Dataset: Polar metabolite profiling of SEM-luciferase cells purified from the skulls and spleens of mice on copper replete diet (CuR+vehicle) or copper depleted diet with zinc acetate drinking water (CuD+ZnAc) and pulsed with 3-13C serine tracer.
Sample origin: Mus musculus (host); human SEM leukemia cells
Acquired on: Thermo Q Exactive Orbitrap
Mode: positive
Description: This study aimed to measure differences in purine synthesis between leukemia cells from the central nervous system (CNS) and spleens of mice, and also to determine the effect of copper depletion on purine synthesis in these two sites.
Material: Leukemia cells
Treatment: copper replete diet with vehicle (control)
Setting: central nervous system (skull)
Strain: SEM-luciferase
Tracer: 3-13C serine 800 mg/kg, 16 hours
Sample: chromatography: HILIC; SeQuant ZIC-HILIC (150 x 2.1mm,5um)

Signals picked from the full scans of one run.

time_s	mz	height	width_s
692	669.044	3.0e5	14
692	547.937	3.0e5	14
692	766.669	3.0e5	42
692	711.186	1.3e5	12
692	143.081	1.2e5	34
692	290.231	1.2e5	35
692	180.044	1.1e5	10
693	97.026	4.0e5	17
693	708.481	2.7e5	49
693	612.093	1.8e5	14
693	723.897	1.7e5	6
693	619.132	1.6e5	14
693	227.063	1.5e5	16
693	312.026	1.5e5	13
693	530.000	1.3e5	12
693	563.915	1.3e5	7
693	829.392	1.1e5	14
693	140.034	1.1e5	25
694	404.987	1.1e6	18
694	422.013	9.6e5	20
694	248.070	8.9e5	12
694	993.282	7.1e5	7
694	985.947	4.9e5	9
694	711.093	4.6e5	12
694	766.821	4.5e5	6
694	319.063	3.8e5	14
694	968.919	3.2e5	10
694	528.906	3.1e5	21
694	724.040	2.3e5	9
694	711.974	2.1e5	12
694	545.993	2.0e5	15
694	766.977	2.0e5	20
694	323.066	2.0e5	13
694	766.899	1.9e5	13
694	844.554	1.9e5	13
694	139.017	1.9e5	12
694	994.485	1.7e5	16
694	712.759	1.7e5	12
694	647.942	1.5e5	18
694	372.929	1.3e5	12
